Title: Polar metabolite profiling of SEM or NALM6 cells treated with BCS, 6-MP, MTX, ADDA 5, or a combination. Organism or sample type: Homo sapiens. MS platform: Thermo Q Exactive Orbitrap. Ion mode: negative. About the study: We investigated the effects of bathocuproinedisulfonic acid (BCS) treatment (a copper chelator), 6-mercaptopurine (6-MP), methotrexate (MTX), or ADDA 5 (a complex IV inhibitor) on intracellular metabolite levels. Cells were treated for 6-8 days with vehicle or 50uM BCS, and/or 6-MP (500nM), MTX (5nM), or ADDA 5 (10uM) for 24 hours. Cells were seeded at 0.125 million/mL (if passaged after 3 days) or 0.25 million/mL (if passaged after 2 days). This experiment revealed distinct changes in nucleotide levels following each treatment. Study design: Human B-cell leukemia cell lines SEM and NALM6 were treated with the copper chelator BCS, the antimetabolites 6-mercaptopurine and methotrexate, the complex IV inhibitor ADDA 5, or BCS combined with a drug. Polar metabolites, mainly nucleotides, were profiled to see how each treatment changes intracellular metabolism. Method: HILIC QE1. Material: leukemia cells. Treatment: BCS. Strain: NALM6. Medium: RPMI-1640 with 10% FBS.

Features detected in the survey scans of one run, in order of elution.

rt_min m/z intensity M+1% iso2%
7.94 261.062 9.9e5 - -
7.94 235.046 9.8e5 - -
7.94 389.034 9.4e5 - -
7.94 136.040 9.3e5 - -
7.94 281.471 9.2e5 33 -
7.94 347.043 8.9e5 - -
7.94 255.233 8.8e5 - -
7.94 278.999 8.8e5 - -
7.94 456.025 8.8e5 25 -
7.94 266.089 8.6e5 - -
7.94 302.036 8.1e5 - -
7.94 263.041 8.1e5 - -
7.94 321.047 8.1e5 - -
7.94 361.023 7.9e5 - -
7.94 426.938 7.8e5 - -
7.94 449.075 7.7e5 - -
7.94 349.042 7.6e5 - -
7.94 343.077 7.4e5 - -
7.94 102.020 7.3e5 - -
7.94 292.068 7.1e5 - -
7.94 345.028 7.1e5 - -
7.94 387.039 7.0e5 - -
7.94 130.999 6.9e5 - -
7.94 233.067 6.8e5 - -
7.94 136.033 6.7e5 - -
7.94 146.059 6.6e5 - -
7.94 316.035 6.5e5 - -
7.94 232.984 6.0e5 - -
7.94 200.998 5.9e5 - -
7.94 274.972 5.6e5 - -
7.94 393.080 5.4e5 - -
7.94 319.079 5.3e5 - -
7.94 421.063 5.3e5 - -
7.94 152.036 5.3e5 - -
7.94 247.094 5.2e5 - -
7.94 230.067 5.2e5 - -
7.94 355.053 5.1e5 - -
7.94 382.064 5.0e5 - -
7.94 390.050 5.0e5 7 106
7.94 337.090 4.9e5 - -
7.94 229.987 4.8e5 - -
7.94 293.052 4.8e5 - -
7.94 113.036 4.6e5 - -
7.94 472.056 4.6e5 - -
7.94 74.025 4.5e5 - -
7.94 429.049 4.5e5 - -
7.94 131.035 4.4e5 - -
7.94 475.068 4.3e5 51 -
7.94 348.061 4.2e5 - -
7.94 479.086 4.2e5 - -
7.94 303.037 4.2e5 - -
8.02 358.047 6.4e6 - -
8.02 112.988 6.2e6 - -
8.02 257.982 5.8e6 13 20
8.02 607.939 5.7e6 - -
8.02 360.047 3.5e6 - -
8.02 331.072 3.3e6 - -
8.02 385.063 3.0e6 13 -
8.02 245.031 2.5e6 - -
8.02 303.466 1.4e6 52 -
8.02 229.977 1.4e6 - -
8.02 231.062 1.4e6 - -
8.02 271.005 1.1e6 - -
8.02 364.053 9.1e5 - -
8.02 379.053 8.9e5 4 -
8.02 197.003 7.8e5 - -
8.02 144.030 7.3e5 - -
8.02 124.988 6.6e5 - -
8.02 320.965 6.6e5 - -
8.02 291.073 6.4e5 - -
8.02 139.004 5.8e5 - -
8.02 293.052 5.4e5 - -
8.02 535.029 5.0e5 - -
8.02 377.043 4.9e5 - -
8.02 304.061 4.8e5 - -
8.02 461.075 4.7e5 - -
8.02 304.463 4.4e5 - -
8.02 456.087 4.3e5 - -
8.02 347.043 4.2e5 - -
8.02 354.997 4.1e5 - -
8.02 403.969 4.0e5 - -
8.10 99.009 6.5e6 - -
8.10 83.014 2.0e6 - -
8.10 123.999 1.9e6 - -
8.10 157.015 1.7e6 - -
8.10 86.001 1.0e6 - -
8.10 212.999 9.2e5 - -
8.10 114.020 7.5e5 - -
8.10 281.471 5.3e5 - -
8.10 229.987 5.0e5 - -
8.10 259.978 4.1e5 - -
8.12 231.062 9.5e5 - -
8.12 261.073 5.2e6 14 -
8.12 353.993 5.0e6 - -
8.12 331.073 4.1e6 13 -
8.12 253.003 3.7e6 - -
8.12 385.063 3.6e6 - -
8.12 375.003 3.1e6 18 -
8.12 211.002 2.6e6 - -
8.12 365.036 2.4e6 - -
8.12 393.014 1.9e6 25 -
8.12 233.030 1.8e6 - -
8.12 303.466 1.8e6 31 -
8.12 406.009 1.8e6 23 -
8.12 247.046 1.8e6 - -
8.12 409.099 1.7e6 - -
8.12 389.014 1.7e6 - -
8.12 234.992 1.6e6 - -
8.12 393.049 1.6e6 - -
8.12 432.062 1.5e6 27 -
8.12 259.985 1.5e6 - -
8.12 570.998 1.4e6 - -
8.12 349.042 1.4e6 - -
8.12 229.976 1.3e6 - -
8.12 456.025 1.3e6 - -
8.12 335.017 1.0e6 - -
8.12 376.042 9.7e5 - -
8.12 258.985 9.0e5 - -
8.12 276.988 8.8e5 - -
8.12 263.002 8.5e5 - -
8.12 249.062 8.3e5 - -
8.12 255.233 8.0e5 - -
8.12 389.034 7.2e5 - -
8.12 476.051 7.0e5 3 -
8.12 261.062 6.9e5 - -
8.12 260.993 6.8e5 - -
8.12 148.033 6.5e5 - -
8.12 168.985 6.4e5 - -
8.12 348.058 6.4e5 - -
8.12 309.916 6.4e5 - -
8.12 334.077 6.3e5 - -
8.12 350.049 6.2e5 - -
8.12 275.041 6.1e5 - -
8.12 249.026 6.1e5 - -
8.12 437.020 6.0e5 - -
8.12 272.089 5.9e5 - -
8.12 274.057 5.6e5 - -
8.12 342.059 5.5e5 - -
8.12 330.047 5.5e5 - -
8.12 363.038 5.4e5 - -
8.12 235.046 5.3e5 - -
8.12 445.075 5.0e5 - -
8.12 293.052 5.0e5 - -
8.12 375.015 5.0e5 - -
8.12 302.052 4.9e5 - -
8.12 265.021 4.9e5 - -
8.12 333.047 4.9e5 - -
8.12 328.051 4.7e5 - -
8.12 303.037 4.6e5 - -
8.12 347.043 4.5e5 - -
8.12 454.158 4.1e5 - -
8.18 144.002 7.7e5 - -
8.20 175.086 2.2e6 - -
8.20 178.032 2.2e6 - -
8.20 365.037 2.2e6 15 -
8.20 106.996 1.3e6 - -
8.20 265.021 6.9e5 - -
8.20 350.050 6.7e5 - -
8.20 303.036 4.2e5 - -
8.20 393.982 4.1e5 - -
8.23 111.009 5.3e6 - -
8.23 175.010 3.4e6 - -
8.23 85.030 3.2e6 - -
8.23 385.063 2.7e6 18 -
8.23 175.042 2.6e6 - -
8.23 88.988 2.1e6 - -
8.23 131.046 2.0e6 - -
8.23 88.004 1.5e6 - -
8.23 133.014 1.0e6 - -
8.23 72.993 1.0e6 - -
8.23 146.018 1.0e6 - -
8.23 91.727 9.0e5 - -
8.23 86.001 8.3e5 - -
8.25 327.048 2.8e6 - -
8.26 89.025 2.4e6 - -
8.26 174.962 1.8e6 - -
8.26 233.030 1.5e6 - -
8.26 255.063 9.4e5 5 -
8.26 137.036 5.8e5 - -
8.26 74.025 5.4e5 - -
8.26 309.916 4.8e5 - -
8.26 350.976 4.3e5 - -
8.30 337.090 4.8e5 - -
8.36 175.009 1.6e6 - -
8.36 390.082 1.5e6 - -
8.36 244.060 1.4e6 - -
8.36 339.057 9.0e5 - -
8.36 292.068 8.0e5 6 -
8.36 358.092 7.6e5 - -
8.36 229.047 4.9e5 - -
8.36 329.112 4.5e5 - -
8.36 265.020 4.5e5 - -
8.45 210.983 4.4e5 - -
8.47 74.025 3.4e6 - -
8.47 98.025 6.3e5 - -
8.50 385.063 6.3e6 14 -
8.50 359.044 6.2e6 - -
8.50 154.999 5.7e6 - -
8.50 373.040 5.7e6 - -
8.50 214.049 5.1e6 - -
